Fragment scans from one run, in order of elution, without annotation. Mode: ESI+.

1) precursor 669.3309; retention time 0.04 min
660.5273 <2> 653.3246 <3> 652.3482 <100> 651.4302 <24> 650.0332 <6> 632.9460 <3> 585.7158 <3> 537.8879 <2> 489.0218 <3> 427.8426 <2> 371.1581 <2> 369.1080 <3> 340.8344 <2> 340.0016 <30> 310.8038 <2> 295.3015 <83> 164.9265 <3> 124.9365 <2>.

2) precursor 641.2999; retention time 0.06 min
624.2032 <100> 623.0748 <11> 622.0413 <4> 620.9073 <2> 597.9783 <3> 596.9943 <3> 596.1274 <3> 581.5217 <3> 557.6829 <2> 540.7921 <2> 508.9079 <3> 455.1213 <2> 409.0390 <2> 339.8822 <31> 267.2199 <43> 249.1564 <4> 181.1023 <3> 136.8408 <3>.

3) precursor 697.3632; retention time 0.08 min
680.3475 <100> 679.3306 <15> 678.4374 <5> 677.6897 <5> 660.8848 <4> 609.1052 <5> 567.3701 <5> 566.3397 <4> 512.4777 <5> 340.7737 <5> 339.9484 <29> 323.3032 <79> 322.1479 <4> 305.2260 <24> 298.2182 <4> 209.1295 <4> 151.1295 <4> 139.0983 <4>.

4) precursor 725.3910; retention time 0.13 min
708.3832 <39> 707.6097 <36> 668.9384 <8> 645.0046 <7> 639.3325 <8> 637.2065 <7> 595.6143 <9> 578.5204 <7> 553.9124 <7> 536.3925 <8> 499.0029 <7> 440.2359 <7> 351.3474 <100> 343.2141 <6> 340.0355 <21> 318.1633 <7> 295.0445 <7> 251.2560 <7>.

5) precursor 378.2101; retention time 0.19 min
361.1265 <100> 360.2827 <78> 354.8002 <24> 333.2362 <33> 315.1432 <83> 294.1085 <22> 281.3410 <24> 248.2714 <26> 227.1874 <25> 171.1273 <24> 151.0605 <23> 142.0564 <24> 141.1199 <31> 138.9812 <27> 122.9964 <47> 115.1289 <29> 113.0567 <45> 110.8737 <58>.

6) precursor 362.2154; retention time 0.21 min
345.1757 <100> 343.1609 <20> 317.2257 <43> 305.2063 <18> 303.0625 <20> 302.2668 <19> 299.2844 <45> 288.2733 <23> 287.0587 <19> 271.2233 <23> 265.1209 <18> 232.0959 <30> 227.0521 <18> 181.1492 <20> 157.0618 <25> 122.9823 <26> 113.1282 <26> 99.0847 <36>.

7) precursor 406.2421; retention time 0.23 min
389.2319 <88> 388.3978 <80> 387.6761 <28> 378.1671 <24> 374.1056 <21> 362.1439 <23> 361.1184 <59> 343.0200 <55> 325.1932 <22> 307.2595 <23> 276.0839 <100> 227.1517 <26> 224.8319 <25> 187.2038 <36> 169.0945 <32> 141.0673 <21> 98.9534 <37> 97.0889 <41>.

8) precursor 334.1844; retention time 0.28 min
317.1162 <96> 316.1865 <90> 289.2376 <100> 275.0166 <51> 270.8848 <28> 257.1911 <31> 253.0256 <61> 229.1818 <42> 187.0771 <51> 171.1400 <39> 152.8692 <41> 149.0967 <37> 127.1496 <27> 113.0401 <78> 108.9630 <58> 99.1006 <29> 94.9220 <28> 78.8740 <28>.

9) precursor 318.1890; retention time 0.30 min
301.1672 <100> 300.1839 <20> 273.0824 <50> 259.0880 <9> 255.0366 <26> 215.1345 <13> 187.1815 <7> 179.0315 <7> 169.0666 <10> 157.1969 <25> 137.0041 <7> 114.9018 <12> 113.0320 <13> 101.1355 <7> 99.1069 <17> 97.1019 <12> 95.0080 <9> 83.0039 <7>.

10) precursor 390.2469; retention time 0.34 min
373.1465 <24> 372.2050 <32> 355.0876 <9> 345.1614 <100> 330.2378 <17> 327.1534 <70> 309.1617 <16> 306.1254 <25> 285.2753 <11> 260.1115 <57> 227.1912 <14> 193.1131 <9> 169.0167 <15> 157.0683 <14> 113.0004 <13> 111.0227 <9> 109.0266 <11> 98.9837 <9>.

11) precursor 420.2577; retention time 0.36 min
403.2842 <29> 402.3552 <41> 375.1215 <98> 360.2627 <15> 358.2988 <11> 357.2150 <100> 339.2285 <17> 316.2578 <10> 290.1665 <35> 281.1353 <10> 273.1824 <14> 230.1932 <17> 227.1868 <13> 169.1391 <17> 123.1376 <13> 113.1385 <10> 99.0770 <14> 95.0522 <10>.

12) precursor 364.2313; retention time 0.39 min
347.1369 <19> 346.3153 <100> 328.3510 <19> 319.2631 <50> 301.0782 <55> 268.2701 <16> 258.9595 <19> 251.2747 <40> 234.2309 <26> 202.8698 <16> 201.2016 <16> 169.1339 <37> 145.1469 <17> 143.0691 <25> 123.0338 <51> 115.0590 <44> 109.1409 <20> 100.9768 <35>.

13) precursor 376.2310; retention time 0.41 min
359.2203 <63> 358.2666 <34> 341.1349 <17> 331.1691 <100> 316.2367 <12> 313.1554 <73> 302.3301 <15> 295.2999 <9> 293.2412 <10> 271.1249 <11> 246.1333 <37> 169.0213 <20> 157.0814 <33> 141.0620 <22> 113.1292 <9> 111.0454 <10> 99.0515 <15> 97.1150 <11>.

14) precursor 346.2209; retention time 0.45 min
329.1678 <100> 328.0818 <15> 305.0466 <10> 300.9272 <52> 295.1820 <26> 288.1053 <8> 283.0318 <30> 265.2176 <13> 233.0252 <10> 216.2555 <14> 205.9577 <10> 183.2228 <7> 153.1774 <8> 127.1386 <10> 121.1011 <10> 115.1356 <8> 113.0717 <12> 111.1086 <8>.

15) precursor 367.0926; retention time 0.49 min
350.1152 <4> 349.1469 <27> 340.0162 <43> 338.2949 <3> 331.3230 <5> 321.3478 <4> 309.0161 <100> 308.2706 <7> 307.1166 <2> 296.7435 <3> 293.0439 <4> 279.1785 <3> 259.2691 <3> 249.1148 <3> 213.1636 <3> 193.0665 <2> 179.2333 <4> 137.0715 <4>.

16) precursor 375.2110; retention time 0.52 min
358.2587 <52> 357.4110 <44> 341.8001 <8> 340.2310 <11> 331.1391 <21> 330.1867 <18> 326.8933 <6> 315.1507 <8> 302.2660 <18> 300.2368 <8> 293.1298 <100> 277.1881 <10> 275.2502 <12> 247.2391 <8> 231.2478 <10> 211.8475 <8> 201.9915 <11> 177.0874 <7>.

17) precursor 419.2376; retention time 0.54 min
402.2724 <100> 401.2123 <58> 384.2440 <41> 373.1479 <30> 363.4073 <22> 361.3433 <23> 359.0593 <34> 344.9775 <24> 337.0410 <20> 331.2094 <22> 322.1683 <22> 321.2531 <26> 307.0541 <33> 287.1048 <21> 275.1609 <40> 271.0294 <23> 127.1110 <36> 85.0920 <62>.

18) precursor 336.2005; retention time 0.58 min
319.2976 <100> 318.3824 <66> 308.2212 <12> 292.1160 <20> 290.7876 <41> 277.0427 <18> 276.0998 <16> 273.9775 <17> 262.3062 <14> 260.3047 <21> 236.2661 <11> 159.1355 <14> 157.0611 <15> 149.1263 <18> 138.1681 <16> 122.9810 <22> 98.9845 <13> 95.1218 <18>.

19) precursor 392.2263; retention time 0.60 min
375.1857 <42> 374.2204 <100> 357.2734 <9> 347.0811 <18> 341.2181 <13> 329.1183 <20> 318.2177 <8> 308.2122 <13> 280.1812 <25> 279.2550 <22> 262.2333 <14> 150.1551 <18> 148.9882 <40> 123.1484 <12> 113.0750 <31> 111.1354 <8> 101.0219 <11> 71.0364 <9>.

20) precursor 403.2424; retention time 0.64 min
386.2355 <75> 385.2191 <100> 368.3234 <35> 359.2057 <27> 358.2231 <55> 357.3185 <19> 344.1569 <28> 343.3373 <28> 339.8106 <30> 329.2147 <34> 315.2233 <28> 305.0812 <43> 288.9471 <21> 283.1716 <52> 255.3053 <27> 243.2939 <26> 207.2077 <22> 197.1210 <19>.

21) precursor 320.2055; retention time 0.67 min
303.1484 <100> 302.2275 <34> 301.2488 <8> 284.9875 <21> 278.9482 <6> 275.1406 <26> 261.1393 <12> 257.0743 <25> 246.2849 <7> 183.1355 <11> 179.1189 <7> 169.0898 <8> 167.1891 <9> 158.9763 <10> 139.0748 <12> 137.1183 <6> 111.1054 <7> 95.0469 <8>.

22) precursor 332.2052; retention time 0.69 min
315.1841 <100> 314.1986 <30> 297.1437 <13> 287.1589 <37> 273.9471 <5> 273.1077 <6> 270.9976 <5> 269.2358 <28> 255.0981 <8> 249.1053 <6> 243.0970 <7> 213.1963 <5> 171.2191 <6> 169.1317 <5> 157.1642 <6> 140.9734 <5> 125.1572 <5> 99.0726 <6>.

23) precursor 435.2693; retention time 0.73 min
419.2022 <100> 418.0107 <46> 401.2499 <16> 391.4537 <67> 390.7662 <35> 377.2686 <19> 373.2328 <36> 355.2873 <14> 339.1156 <11> 336.1899 <13> 306.2999 <34> 175.0002 <14> 171.1720 <15> 159.0423 <14> 156.9995 <41> 137.1026 <12> 113.0976 <17> 99.0871 <25>.

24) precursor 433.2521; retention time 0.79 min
425.1704 <22> 416.3392 <100> 415.2805 <78> 389.1465 <52> 388.3517 <48> 387.2133 <43> 375.0342 <20> 373.1349 <54> 370.1650 <49> 345.2116 <29> 323.0269 <20> 320.7950 <35> 313.2883 <38> 303.2864 <20> 293.1115 <30> 275.2047 <51> 167.1271 <26> 141.1854 <38>.

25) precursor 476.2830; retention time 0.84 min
460.2928 <100> 459.1085 <91> 442.4337 <28> 435.3677 <18> 433.0441 <20> 432.0017 <35> 421.4090 <25> 419.2135 <30> 418.4625 <26> 417.2333 <50> 414.9543 <20> 390.8584 <19> 379.1177 <32> 377.2534 <22> 357.2613 <35> 347.3249 <27> 345.2000 <18> 137.0877 <22>.

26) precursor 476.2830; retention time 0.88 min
459.2601 <100> 458.3500 <25> 448.1898 <11> 441.1578 <19> 431.2078 <27> 425.3517 <11> 419.2595 <11> 416.1414 <12> 413.1563 <50> 399.1755 <12> 346.2455 <53> 302.9902 <17> 213.0233 <14> 169.1643 <13> 157.0712 <11> 155.1158 <10> 141.0497 <13> 123.1180 <20>.

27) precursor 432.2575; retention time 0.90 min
415.3061 <100> 414.1280 <10> 397.2802 <11> 387.1720 <24> 375.1572 <6> 369.1860 <13> 355.2319 <6> 351.3670 <5> 348.0184 <5> 320.9757 <4> 313.1624 <7> 302.2461 <6> 291.2290 <4> 229.1502 <6> 227.0423 <5> 140.9634 <4> 123.1489 <7> 111.0912 <6>.

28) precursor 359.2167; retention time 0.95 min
343.0441 <17> 342.0761 <33> 341.0984 <100> 318.1484 <30> 314.9658 <65> 314.1667 <41> 299.0862 <29> 296.1079 <18> 284.9405 <17> 250.9887 <47> 242.2750 <18> 230.7942 <18> 227.2348 <22> 217.1594 <17> 211.1065 <26> 196.1144 <18> 194.1904 <21> 142.9868 <20>.

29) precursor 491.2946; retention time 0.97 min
474.4062 <56> 473.5490 <100> 456.2720 <24> 455.3053 <23> 447.7628 <24> 446.4200 <40> 445.1904 <22> 431.3871 <17> 428.3281 <13> 374.2982 <13> 364.3159 <16> 361.1852 <14> 349.1773 <11> 329.3248 <11> 314.0347 <11> 259.1254 <11> 253.0733 <13> 123.1560 <16>.

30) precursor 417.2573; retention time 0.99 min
400.2558 <100> 399.4025 <92> 381.4287 <21> 373.9729 <18> 373.2065 <32> 372.2480 <72> 361.2318 <59> 359.0941 <29> 357.1758 <19> 354.2420 <28> 343.8427 <20> 329.2266 <17> 327.2618 <18> 319.0057 <44> 287.2715 <31> 279.8237 <16> 246.0774 <24> 139.1497 <32>.

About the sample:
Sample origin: Homo sapiens
MS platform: LTQ Orbitrap Velos
Study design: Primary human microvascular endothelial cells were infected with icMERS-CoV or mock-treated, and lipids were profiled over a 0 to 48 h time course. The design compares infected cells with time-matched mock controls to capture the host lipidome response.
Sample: time: 36 h; method: lipidomics, positive mode, HSS T3 column, LTQ Orbitrap Velos; treatment: icMERS-CoV infection; material: primary human microvascular endothelial cells; extract: MPLEx chloroform phase (lipids)
Study: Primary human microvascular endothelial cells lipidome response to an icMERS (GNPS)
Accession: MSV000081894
